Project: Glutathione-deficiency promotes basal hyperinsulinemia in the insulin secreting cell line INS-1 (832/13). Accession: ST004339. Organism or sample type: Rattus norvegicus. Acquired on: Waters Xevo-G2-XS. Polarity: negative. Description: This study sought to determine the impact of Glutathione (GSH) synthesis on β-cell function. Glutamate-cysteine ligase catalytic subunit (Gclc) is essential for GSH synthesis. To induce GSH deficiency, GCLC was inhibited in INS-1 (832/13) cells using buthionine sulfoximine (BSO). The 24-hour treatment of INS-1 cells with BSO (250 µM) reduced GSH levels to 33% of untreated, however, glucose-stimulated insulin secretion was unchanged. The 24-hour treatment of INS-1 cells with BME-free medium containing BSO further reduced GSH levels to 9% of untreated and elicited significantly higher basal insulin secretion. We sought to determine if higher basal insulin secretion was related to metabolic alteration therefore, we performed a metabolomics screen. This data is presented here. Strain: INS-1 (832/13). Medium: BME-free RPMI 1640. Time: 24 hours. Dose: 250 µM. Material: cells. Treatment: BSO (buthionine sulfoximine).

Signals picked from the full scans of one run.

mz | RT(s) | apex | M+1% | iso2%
512.034 | 261 | 5.5e3 | - | -
414.057 | 261 | 5.3e3 | - | -
772.772 | 261 | 1.8e4 | 14 | 26
424.888 | 261 | 1.6e4 | - | -
590.834 | 261 | 9.4e3 | - | -
871.753 | 261 | 5.9e3 | - | -
1062.730 | 261 | 4.8e3 | - | -
868.752 | 262 | 5.9e4 | - | -
952.714 | 262 | 1.4e4 | 23 | 79
426.878 | 262 | 9.1e3 | - | -
606.854 | 262 | 5.4e3 | - | -
339.260 | 262 | 4.7e3 | - | -
1000.722 | 262 | 4.7e3 | - | -
618.845 | 262 | 7.1e4 | - | -
422.889 | 262 | 5.9e4 | - | -
966.729 | 262 | 4.2e4 | 17 | 78
716.821 | 262 | 4.2e4 | 14 | 51
520.866 | 262 | 3.8e4 | 10 | 32
437.908 | 262 | 3.3e4 | - | -
620.843 | 262 | 2.7e4 | 14 | 41
1064.710 | 262 | 2.7e4 | 21 | 80
912.779 | 262 | 1.9e4 | 18 | -
816.798 | 262 | 1.7e4 | - | -
326.911 | 262 | 1.5e4 | - | -
437.116 | 262 | 1.3e4 | - | -
818.790 | 262 | 1.2e4 | - | -
970.726 | 262 | 1.1e4 | - | -
604.845 | 262 | 9.3e3 | - | -
1052.689 | 262 | 8.9e3 | - | -
524.856 | 262 | 6.6e3 | - | -
800.786 | 262 | 6.1e3 | - | -
1158.725 | 262 | 5.7e3 | 34 | 102
624.832 | 262 | 5.6e3 | - | -
1150.670 | 262 | 5.6e3 | - | -
330.898 | 262 | 5.5e3 | - | -
722.807 | 262 | 5.3e3 | - | -
784.789 | 262 | 5.7e4 | 13 | 61
686.811 | 262 | 4.8e4 | - | -
870.750 | 262 | 4.0e4 | - | -
242.949 | 262 | 1.7e4 | - | -
588.834 | 262 | 1.5e4 | - | -
872.751 | 262 | 1.2e4 | - | -
1108.732 | 262 | 8.9e3 | 29 | 95
1180.691 | 262 | 8.3e3 | 30 | 44
788.785 | 262 | 8.1e3 | 19 | 27
918.760 | 262 | 6.5e3 | - | -
257.967 | 262 | 5.5e3 | - | -
1060.740 | 262 | 5.4e3 | 33 | 97
978.776 | 262 | 4.9e3 | - | -
980.747 | 262 | 7.1e4 | 17 | 79
353.288 | 262 | 6.4e4 | 11 | 8
157.217 | 262 | 5.1e4 | - | -
454.919 | 262 | 4.2e4 | 8 | -
356.942 | 262 | 2.8e4 | 8 | -
59.014 | 262 | 2.6e4 | - | -
688.810 | 262 | 2.5e4 | 13 | 24
1176.704 | 262 | 2.2e4 | 24 | 95
1136.763 | 262 | 2.1e4 | 28 | 89
886.765 | 262 | 2.0e4 | 16 | 21
1122.749 | 262 | 2.0e4 | 27 | 89
984.741 | 262 | 1.9e4 | 16 | 22
1162.687 | 262 | 1.7e4 | 24 | 87
1082.720 | 262 | 1.2e4 | 21 | 30
1014.743 | 262 | 9.8e3 | - | -
1112.721 | 262 | 8.4e3 | 27 | -
1074.753 | 262 | 8.1e3 | 28 | 79
820.784 | 262 | 6.6e3 | - | -
976.779 | 262 | 6.5e3 | - | -
139.974 | 262 | 6.4e3 | - | -
255.254 | 262 | 6.3e3 | - | -
630.900 | 262 | 5.1e3 | - | -
926.794 | 263 | 5.8e4 | 19 | 65
650.874 | 263 | 5.5e4 | 12 | 9
1038.786 | 263 | 3.9e4 | 22 | 80
1078.724 | 263 | 3.9e4 | 21 | 89
647.134 | 263 | 3.8e4 | - | -
451.308 | 263 | 3.6e4 | - | -
748.850 | 263 | 3.4e4 | 15 | 11
1024.772 | 263 | 3.3e4 | 22 | 83
549.136 | 263 | 3.1e4 | - | -
552.896 | 263 | 2.9e4 | 11 | -
814.800 | 263 | 2.7e4 | 18 | -
846.827 | 263 | 2.3e4 | 18 | 13
636.858 | 263 | 2.1e4 | - | -
734.835 | 263 | 1.8e4 | - | -
832.813 | 263 | 1.4e4 | - | -
1010.756 | 263 | 1.4e4 | 21 | 78
944.807 | 263 | 1.4e4 | 22 | 21
914.777 | 263 | 1.4e4 | 19 | 85
538.879 | 263 | 1.1e4 | - | -
1042.784 | 263 | 1.0e4 | 26 | -
930.790 | 263 | 1.0e4 | - | -
335.929 | 263 | 9.9e3 | - | -
720.810 | 263 | 9.7e3 | - | -
1180.702 | 263 | 9.1e3 | 28 | -
451.412 | 263 | 8.8e3 | - | -
1028.770 | 263 | 8.7e3 | - | -
1068.703 | 263 | 8.0e3 | - | -
342.927 | 263 | 7.8e3 | - | -
1172.731 | 263 | 7.8e3 | 33 | 98
619.846 | 263 | 7.5e3 | - | -
1126.748 | 263 | 7.3e3 | 29 | 24
1140.762 | 263 | 6.9e3 | - | -
1166.679 | 263 | 6.7e3 | - | -
453.137 | 263 | 6.6e3 | - | -
241.954 | 263 | 6.5e3 | - | -
633.115 | 263 | 6.4e3 | - | -
1016.738 | 263 | 6.4e3 | - | -
745.130 | 263 | 6.2e3 | - | -
1065.704 | 263 | 5.6e3 | - | -
433.904 | 263 | 5.2e3 | - | -
1158.715 | 263 | 5.2e3 | 38 | -
902.744 | 263 | 5.1e3 | - | -
1139.762 | 263 | 4.9e3 | - | -
931.863 | 263 | 6.0e3 | - | -
833.883 | 263 | 1.1e4 | - | -
637.929 | 264 | 3.0e4 | 18 | 41
735.905 | 264 | 2.6e4 | 18 | 48
721.890 | 264 | 1.3e4 | - | -
835.884 | 264 | 6.8e3 | - | -
723.890 | 264 | 6.5e3 | - | -
687.814 | 264 | 5.8e3 | - | -
343.998 | 264 | 2.4e4 | 11 | 17
525.934 | 264 | 2.3e4 | - | -
623.912 | 264 | 1.3e4 | - | -
434.947 | 264 | 7.7e3 | - | -
527.933 | 264 | 7.5e3 | 19 | -
819.867 | 264 | 6.7e3 | - | -
971.799 | 264 | 5.6e3 | - | -
427.959 | 264 | 2.4e4 | - | -
429.955 | 264 | 6.6e3 | - | -
625.911 | 264 | 6.3e3 | - | -
329.982 | 264 | 6.1e3 | - | -
149.046 | 265 | 1.5e4 | - | -
238.992 | 265 | 5.3e3 | - | -
150.038 | 265 | 1.1e4 | - | -
530.998 | 265 | 5.8e3 | - | -
531.005 | 265 | 5.6e3 | - | -
251.071 | 266 | 1.6e4 | 11 | -
299.137 | 266 | 9.1e3 | 17 | -
340.069 | 266 | 5.1e3 | - | -
234.001 | 267 | 7.1e3 | - | -
232.004 | 267 | 6.6e4 | - | -
168.033 | 267 | 5.6e3 | - | -
216.031 | 267 | 9.0e3 | - | -
201.025 | 268 | 2.9e4 | - | -
212.223 | 268 | 1.7e4 | - | -
187.009 | 269 | 5.3e3 | - | -
181.994 | 270 | 1.9e4 | 7 | -
221.976 | 270 | 6.6e3 | - | -
139.983 | 270 | 1.6e4 | - | -
248.993 | 270 | 1.4e4 | - | -
302.037 | 270 | 2.7e4 | 21 | 11
217.001 | 270 | 5.1e3 | - | -
190.036 | 271 | 7.6e3 | 14 | -
329.135 | 272 | 5.6e3 | - | -
172.957 | 272 | 4.9e3 | 18 | 12
209.092 | 272 | 5.4e3 | - | -
255.232 | 273 | 6.7e3 | 19 | -
214.071 | 273 | 1.6e4 | - | -
248.973 | 274 | 8.9e3 | - | -
281.106 | 274 | 8.8e3 | - | -
251.097 | 274 | 5.2e3 | - | -
307.084 | 274 | 3.3e4 | 8 | -
277.073 | 274 | 1.6e4 | - | -
349.096 | 274 | 8.0e3 | 17 | -
306.088 | 274 | 7.6e3 | - | -
375.140 | 274 | 6.2e3 | - | -
369.119 | 275 | 5.6e4 | 10 | -
328.045 | 275 | 1.7e4 | - | -
367.456 | 275 | 5.9e3 | - | -
215.033 | 275 | 5.0e4 | 6 | 26
460.141 | 275 | 9.1e3 | 30 | -
558.180 | 275 | 7.7e3 | 30 | -
531.180 | 276 | 9.0e3 | - | -
487.140 | 276 | 5.8e3 | 32 | -
514.172 | 276 | 1.6e4 | 23 | 15
396.005 | 276 | 1.6e4 | 20 | 27
496.162 | 276 | 8.0e3 | 25 | -
334.109 | 276 | 6.2e3 | 19 | -
236.092 | 276 | 1.8e4 | - | -
278.104 | 276 | 4.8e3 | - | -
326.124 | 277 | 2.6e4 | 18 | -
249.022 | 277 | 2.2e4 | - | -
286.058 | 277 | 1.5e4 | - | -
596.943 | 277 | 6.7e3 | - | -
574.960 | 277 | 5.9e3 | - | -
759.917 | 277 | 5.2e3 | - | -
164.071 | 277 | 4.2e4 | - | -
211.129 | 277 | 8.5e3 | - | -
237.093 | 277 | 7.1e3 | - | -
166.017 | 277 | 5.4e3 | - | -
124.263 | 277 | 5.6e4 | - | -
124.745 | 277 | 2.4e4 | - | -
309.111 | 277 | 1.4e4 | - | -
106.979 | 277 | 1.0e4 | - | -
938.861 | 277 | 8.6e3 | 22 | 71
1101.836 | 277 | 5.4e3 | - | -
81.952 | 277 | 4.8e3 | - | -
287.149 | 278 | 5.5e4 | - | -
